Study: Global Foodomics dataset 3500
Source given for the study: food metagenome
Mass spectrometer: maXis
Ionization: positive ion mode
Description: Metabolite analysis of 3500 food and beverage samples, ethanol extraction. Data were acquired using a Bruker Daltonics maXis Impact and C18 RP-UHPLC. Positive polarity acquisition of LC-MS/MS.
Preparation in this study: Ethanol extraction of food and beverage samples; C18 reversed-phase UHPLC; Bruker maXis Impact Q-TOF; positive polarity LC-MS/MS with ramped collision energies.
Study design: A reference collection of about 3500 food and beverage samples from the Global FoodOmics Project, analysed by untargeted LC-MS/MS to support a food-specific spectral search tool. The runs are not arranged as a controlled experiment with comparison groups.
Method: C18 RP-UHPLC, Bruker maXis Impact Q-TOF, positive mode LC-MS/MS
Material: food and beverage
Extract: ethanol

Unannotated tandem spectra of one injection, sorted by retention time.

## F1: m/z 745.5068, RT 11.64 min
mz,intensity
190.8996,57
380.2463,50
468.2983,48
742.5314,59
745.5026,999

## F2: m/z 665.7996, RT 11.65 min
mz,intensity
313.1962,472
389.2553,450
438.2925,489
447.2887,620
467.3144,439
496.3418,456
662.7813,999
663.1108,697
663.4356,456

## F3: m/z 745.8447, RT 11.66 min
mz,intensity
410.2627,65
468.3126,44
496.8220,46
744.1641,83
745.8389,999

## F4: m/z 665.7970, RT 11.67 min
mz,intensity
135.0028,463
175.1333,500
351.2219,505
380.2421,561
409.7699,566
447.2914,540
563.3796,469
651.4334,628
662.7831,999
663.4549,536

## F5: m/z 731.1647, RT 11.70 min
mz,intensity
438.2926,39
728.4837,34
728.9896,35
731.1606,999

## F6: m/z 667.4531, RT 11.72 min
mz,intensity
117.0916,19
175.1359,20
380.2486,26
389.2538,18
409.2706,34
438.2878,20
447.2975,33
467.8122,16
621.4233,16
667.4536,999

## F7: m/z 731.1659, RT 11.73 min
mz,intensity
365.1068,53
728.4948,53
728.7411,47
728.9887,50
731.1603,999

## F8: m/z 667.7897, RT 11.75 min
mz,intensity
409.2665,31
438.2862,26
447.2911,17
467.3136,18
467.8043,16
496.3263,25
525.3430,21
563.3761,23
621.4266,24
667.7892,999

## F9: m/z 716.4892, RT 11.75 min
mz,intensity
667.7847,63
716.4849,999

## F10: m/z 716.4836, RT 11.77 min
mz,intensity
453.3002,49
716.4869,999

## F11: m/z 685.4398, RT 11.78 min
mz,intensity
681.7861,32
682.1328,137
682.1971,61
682.4608,127
682.7971,39
683.1263,43
683.4425,54
685.4377,999

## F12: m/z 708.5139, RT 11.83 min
mz,intensity
439.2025,112
495.2684,679
496.2695,211
551.3289,885
552.3350,373
607.3911,999
608.3929,439
609.4017,159
663.4567,832
664.4592,363

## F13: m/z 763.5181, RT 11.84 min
mz,intensity
101.0716,999
102.0751,60
365.1002,52
760.1747,57
763.5211,61

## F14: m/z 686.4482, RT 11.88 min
mz,intensity
539.3307,38
671.4745,40
683.4283,44
686.4495,999

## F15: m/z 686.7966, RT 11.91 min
mz,intensity
135.0045,40
186.1254,37
417.2351,46
481.3097,49
525.3490,33
670.7803,76
671.1170,43
679.4599,34
684.4380,33
686.7952,999

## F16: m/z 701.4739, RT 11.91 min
mz,intensity
505.3337,55
698.4393,75
701.4741,999

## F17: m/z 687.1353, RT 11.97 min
mz,intensity
135.0036,20
380.2389,24
447.2893,54
496.3251,24
559.5183,21
563.3906,21
670.7769,21
679.4589,21
685.4382,179
687.1350,999

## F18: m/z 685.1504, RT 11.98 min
mz,intensity
447.2957,830
467.3106,999
467.8134,669
559.5149,927
682.4586,677
683.4318,653

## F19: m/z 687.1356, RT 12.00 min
mz,intensity
389.2524,25
409.2585,18
438.2858,24
447.2991,39
505.3344,31
559.5291,22
679.4576,22
685.3250,17
685.4389,112
687.1368,999

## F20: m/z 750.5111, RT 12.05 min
mz,intensity
615.5041,82
616.5181,63
750.5032,999

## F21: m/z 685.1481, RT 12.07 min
mz,intensity
90.9762,534
135.0025,720
157.1024,546
331.2102,639
351.2182,627
380.2474,627
389.2559,999
679.4474,577
682.1089,633
682.7886,528

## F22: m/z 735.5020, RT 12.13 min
mz,intensity
409.7529,56
477.2991,68
735.4979,999

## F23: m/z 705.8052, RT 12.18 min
mz,intensity
135.0028,81
690.4631,88
705.7978,999

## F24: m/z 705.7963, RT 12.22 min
mz,intensity
351.2290,62
452.2873,77
690.1475,93
690.4673,75
705.7980,999

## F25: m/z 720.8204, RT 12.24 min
mz,intensity
718.4756,57
720.8235,999

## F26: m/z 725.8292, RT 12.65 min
mz,intensity
496.3370,57
685.4255,77
725.8301,999

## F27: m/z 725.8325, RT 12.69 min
mz,intensity
351.2570,53
467.3088,62
685.4390,136
686.4580,65
725.8298,999
